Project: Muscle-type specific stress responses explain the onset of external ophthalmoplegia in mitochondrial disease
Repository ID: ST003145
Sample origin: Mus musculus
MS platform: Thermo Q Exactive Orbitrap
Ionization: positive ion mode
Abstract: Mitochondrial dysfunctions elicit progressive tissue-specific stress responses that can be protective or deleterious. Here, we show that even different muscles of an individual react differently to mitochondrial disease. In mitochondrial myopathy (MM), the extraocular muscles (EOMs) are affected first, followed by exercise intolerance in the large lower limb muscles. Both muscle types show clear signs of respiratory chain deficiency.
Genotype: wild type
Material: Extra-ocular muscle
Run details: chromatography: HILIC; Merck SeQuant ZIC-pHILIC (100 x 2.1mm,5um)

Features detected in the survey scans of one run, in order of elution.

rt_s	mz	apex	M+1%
268	84.044	1.1e5	-
269	106.086	1.6e6	-
269	337.149	1.0e6	19
269	135.084	9.1e5	-
269	332.331	8.1e5	29
269	139.075	6.3e5	-
269	185.092	2.4e5	-
269	270.315	2.0e5	-
269	262.145	1.9e5	-
269	196.170	1.9e5	-
269	139.018	1.5e5	-
270	195.123	7.4e5	11
270	121.051	6.8e5	-
270	61.040	3.8e5	-
270	168.102	2.4e5	-
270	179.091	2.3e5	-
270	206.081	1.9e5	-
270	222.170	1.8e5	-
270	151.061	1.7e5	-
270	169.122	1.4e5	-
270	131.070	1.3e5	-
270	86.068	1.1e5	-
270	185.081	9.8e4	-
270	244.191	9.6e4	-
272	143.082	4.4e5	-
272	120.056	3.9e5	-
272	130.123	3.4e5	-
272	219.086	2.6e5	-
272	104.107	2.3e5	-
272	257.149	1.4e5	-
272	371.315	1.3e5	-
272	327.122	1.3e5	-
272	309.227	1.1e5	-
272	118.090	1.0e5	-
273	74.060	7.6e5	-
273	252.109	4.9e5	16
273	178.107	4.3e5	-
273	217.118	4.3e5	-
273	202.255	1.3e5	-
273	84.081	1.2e5	-
274	130.159	1.1e6	-
274	130.050	7.2e5	-
274	338.341	4.4e5	-
274	146.980	4.3e5	-
274	117.066	3.1e5	-
274	402.126	2.0e5	-
274	335.106	1.7e5	-
274	403.237	1.6e5	-
274	213.123	1.6e5	-
274	283.140	1.4e5	-
274	151.087	1.3e5	-
274	304.175	9.7e4	-
275	249.144	7.7e5	-
275	407.206	7.0e5	-
275	158.154	5.1e5	-
275	200.164	4.8e5	-
275	133.069	4.6e5	-
275	145.050	2.6e5	-
275	95.060	1.3e5	-
275	288.180	1.0e5	-
276	246.145	2.7e5	-
276	148.043	2.3e5	-
276	111.055	1.5e5	-
276	201.112	1.5e5	-
277	266.139	3.5e5	-
277	351.176	1.3e5	-
277	236.092	1.1e5	-
277	117.055	1.1e5	-
277	117.102	1.0e5	-
279	244.154	1.3e6	15
279	214.155	1.2e6	11
279	59.061	1.1e6	-
279	158.081	9.4e5	-
279	274.187	6.0e5	11
279	181.053	2.8e5	-
279	204.123	2.6e5	-
279	102.055	2.4e5	-
279	205.143	1.9e5	-
279	92.016	1.9e5	-
279	224.092	1.8e5	-
279	245.149	1.7e5	-
279	186.076	1.7e5	-
279	320.145	1.6e5	-
279	279.159	1.3e5	-
279	171.102	1.3e5	-
279	129.078	1.1e5	-
279	154.123	1.1e5	-
280	190.107	1.2e6	-
280	171.149	9.2e5	10
280	202.122	4.6e5	-
280	172.097	3.4e5	-
280	200.092	1.6e5	-
280	288.253	1.2e5	-
280	145.097	1.0e5	-
281	163.133	4.4e5	-
281	296.169	2.0e5	-
281	312.143	1.7e5	-
281	187.054	1.4e5	-
282	320.243	6.6e5	19
282	137.046	1.6e5	-
282	248.113	1.1e5	-
282	155.107	1.0e5	-
283	419.315	1.8e5	-
283	284.331	1.6e5	-
283	203.178	1.4e5	-
283	219.097	1.4e5	-
283	391.284	1.4e5	-
284	144.066	1.1e6	-
284	714.468	2.0e5	-
284	157.097	1.7e5	-
284	113.071	1.6e5	-
284	88.022	1.5e5	-
284	91.054	1.1e5	-
284	181.122	1.0e5	-
284	286.103	9.5e4	-
286	136.076	1.5e5	-
286	169.086	1.4e5	-
286	259.077	1.3e5	-
286	137.081	1.2e5	-
286	311.126	1.1e5	-
287	217.082	4.5e5	-
287	72.081	2.9e5	-
287	191.048	1.3e5	-
287	220.136	1.3e5	-
289	242.100	2.0e6	9
289	134.027	1.7e6	-
289	258.074	8.3e5	-
289	98.024	1.9e5	-
289	129.066	1.4e5	-
289	212.103	1.3e5	-
289	339.345	1.1e5	-
289	401.114	9.9e4	-
290	215.103	2.9e5	-
290	221.116	2.8e5	-
290	461.210	2.8e5	24
290	331.002	1.7e5	-
290	118.082	1.2e5	-
291	141.113	8.2e5	-
291	236.113	1.4e5	-
291	72.044	1.3e5	-
291	179.074	1.1e5	-
291	126.077	1.0e5	-
291	171.138	9.7e4	-
293	220.104	1.9e5	-
293	246.114	1.4e5	-
293	240.102	1.4e5	-
293	214.180	1.3e5	-
293	265.176	1.1e5	-
294	144.139	1.8e6	-
294	220.109	4.1e5	-
295	127.087	1.5e5	-
295	281.116	1.2e5	-
295	220.205	1.0e5	-
296	144.138	1.9e6	-
296	90.055	5.6e5	-
296	203.111	3.8e5	-
296	193.134	2.6e5	-
296	110.060	2.6e5	-
296	58.065	2.5e5	-
296	122.081	2.4e5	-
296	98.060	1.6e5	-
296	220.085	1.0e5	-
297	305.124	9.3e5	17
297	132.066	5.1e5	-
297	323.181	4.6e5	15
297	149.117	3.2e5	-
297	175.108	3.1e5	-
297	217.107	2.5e5	-
297	167.107	1.7e5	-
297	312.130	1.3e5	-
297	165.091	1.1e5	-
298	158.092	1.9e5	-
298	206.102	1.1e5	-
298	244.227	1.0e5	-
298	239.128	1.0e5	-
298	129.055	9.4e4	-
300	204.187	1.2e5	-
300	214.099	1.2e5	-
300	91.054	1.1e5	-
301	120.065	1.6e5	-
301	151.061	9.7e4	-
302	261.181	1.6e5	-
302	260.095	1.3e5	-
304	315.158	1.1e5	-
304	162.055	1.1e5	-
306	239.139	1.7e6	-
306	144.982	9.0e5	-
306	182.048	4.6e5	-
306	250.051	3.0e5	-
306	113.035	2.9e5	-
306	198.185	2.8e5	-
306	234.077	2.0e5	-
306	189.087	1.5e5	-
306	230.085	1.4e5	-
306	177.087	1.3e5	-
306	247.115	1.2e5	-
306	197.092	1.0e5	-
306	100.039	9.4e4	-
307	253.093	1.3e5	-
308	194.085	1.4e6	-
308	253.128	5.6e5	15
308	204.087	4.1e5	-
308	205.118	3.7e5	-
308	137.046	2.1e5	-
308	264.124	1.6e5	-
308	245.124	1.5e5	-
308	180.102	1.5e5	-
308	234.097	1.0e5	-
309	185.092	2.5e5	-
309	276.127	2.3e5	-
309	247.144	2.1e5	-
309	231.134	1.8e5	-
309	256.165	1.7e5	-
309	91.054	1.2e5	-
309	188.071	1.0e5	-
310	327.008	4.6e5	9
310	118.082	1.1e5	-
311	160.133	9.8e5	11
311	203.103	3.6e5	-
311	143.070	3.1e5	-
311	252.108	2.1e5	-
311	330.144	1.8e5	-
311	292.118	1.7e5	-
311	350.121	1.4e5	-
313	103.050	3.6e5	-
313	376.233	3.2e5	-
313	313.175	1.4e5	-
313	366.095	1.1e5	-
313	145.069	1.0e5	-
313	154.086	9.7e4	-
313	539.226	9.5e4	-
314	334.159	1.0e5	-
315	162.076	6.2e5	-
315	132.077	3.4e5	-
316	178.053	1.3e6	-
316	358.149	2.2e5	-
317	329.142	1.1e6	-
317	179.118	2.1e5	-
317	382.147	2.0e5	-
317	73.028	9.5e4	-
318	115.050	4.2e5	-
318	142.123	2.7e5	-
318	84.081	9.5e4	-
320	230.139	1.1e6	14
320	198.087	4.0e5	-
320	112.039	1.0e5	-
321	171.076	1.7e6	10
321	268.116	1.2e6	-
321	268.123	3.6e5	-
321	87.044	2.7e5	-
321	168.032	2.2e5	-
321	196.097	2.0e5	-
321	268.132	1.8e5	-
321	268.072	1.7e5	-
321	89.060	1.5e5	-
321	119.035	1.4e5	-
321	260.149	1.2e5	-
321	267.159	9.4e4	-
322	146.081	4.0e5	-
322	268.080	2.2e5	-
322	99.055	1.8e5	-
322	112.087	1.4e5	-
322	57.034	1.3e5	-
322	136.056	1.2e5	-
323	147.065	6.8e5	-
323	119.070	4.8e5	-
323	335.124	3.8e5	-
323	183.106	2.8e5	-
323	58.065	2.0e5	-
323	162.112	1.7e5	-
323	85.040	1.6e5	-
323	107.070	1.1e5	-
324	59.061	1.0e6	-
324	103.039	2.9e5	-
324	166.079	2.8e5	-
324	137.059	2.7e5	-
324	167.091	2.3e5	-
324	257.113	2.2e5	-
324	67.025	2.1e5	-
324	128.107	2.0e5	-
324	290.135	1.0e5	-
325	269.101	1.9e6	-
325	479.192	1.6e6	20
325	276.180	1.2e6	17
325	86.096	4.8e5	-
325	136.022	3.2e5	-
325	73.065	1.8e5	-
325	185.173	1.1e5	-
325	210.133	1.1e5	-
325	73.028	9.9e4	-
327	461.181	2.6e5	-
327	173.092	2.5e5	-
327	419.131	2.2e5	-
327	142.111	2.2e5	-
327	125.060	1.9e5	-
327	472.175	1.1e5	-
327	143.090	1.1e5	-
327	400.244	1.0e5	-
328	139.073	3.3e5	-
328	242.284	1.9e5	-
328	267.990	1.7e5	-
328	239.128	9.8e4	-
329	144.066	1.3e6	-
329	160.097	6.5e5	11
329	184.170	6.5e5	-
329	123.117	5.1e5	-
329	137.071	9.7e4	-
330	149.092	4.8e5	-
330	200.103	3.9e5	-
330	200.139	2.7e5	-
330	301.139	2.6e5	-
330	290.123	1.5e5	-
330	157.134	1.1e5	-
330	140.107	1.0e5	-
330	199.169	9.4e4	-
331	258.109	1.6e5	-
331	268.063	1.1e5	-
332	208.064	5.1e5	-
332	584.196	3.4e5	28
332	139.073	3.1e5	-
334	142.086	8.8e5	-
334	209.117	1.0e5	-
335	104.071	2.1e6	-
335	215.139	5.5e5	-
335	199.036	1.7e5	-
335	420.162	1.7e5	-
335	277.272	1.2e5	-
335	355.055	1.1e5	-
335	147.051	9.7e4	-
336	139.050	2.1e6	7
336	183.076	2.1e5	-
337	124.112	8.0e5	12
337	123.040	1.2e5	-
337	168.015	1.1e5	-
337	118.082	9.4e4	-
338	315.095	5.8e5	14
338	192.159	5.4e5	-
338	142.123	1.5e5	-
338	136.068	1.3e5	-
338	339.081	1.0e5	-
339	159.076	2.6e5	-
339	316.087	2.4e5	21
339	118.090	9.9e4	-
339	223.048	9.7e4	-
341	177.087	1.2e5	-
342	141.066	1.0e6	-
342	59.061	9.8e5	-
342	208.116	5.4e5	-
342	58.065	2.4e5	-
342	136.057	2.2e5	-
343	276.268	4.6e5	-
343	241.058	3.8e5	-
343	114.055	2.7e5	-
343	160.062	1.3e5	-
344	137.059	5.6e5	-
344	353.116	5.1e5	-
344	126.066	4.7e5	-
344	96.044	2.8e5	-
344	176.092	2.7e5	-
344	253.118	1.2e5	-
345	134.081	1.9e5	-
345	138.055	1.4e5	-
345	216.196	1.1e5	-
345	148.060	1.1e5	-
345	118.082	1.0e5	-
347	141.066	1.3e6	-
347	180.032	5.7e5	-
347	136.021	2.7e5	-
347	127.050	2.0e5	-
347	134.027	1.2e5	-
347	147.076	9.5e4	-
348	200.164	2.3e5	-
348	302.196	1.8e5	-
348	186.076	1.4e5	-
349	141.113	1.2e6	-
349	354.119	1.2e5	-
350	271.092	4.1e5	-
350	228.232	4.0e5	18
350	58.065	2.4e5	-
350	182.081	1.9e5	-
350	430.158	1.4e5	-
351	82.053	1.1e6	-
351	249.121	1.2e5	-
351	196.170	1.1e5	-
351	192.069	1.1e5	-
351	100.112	1.0e5	-
351	506.202	9.5e4	-
352	141.066	1.6e6	-
352	115.063	1.2e6	-
352	115.086	4.7e5	-
355	59.061	1.1e6	-
355	146.117	7.7e5	-
355	117.066	2.2e5	-
355	355.172	1.8e5	-
355	381.162	1.3e5	-
356	282.191	4.2e5	19
356	70.065	1.4e5	-
356	191.081	1.2e5	-
357	114.062	1.4e6	-
357	86.071	5.1e5	-
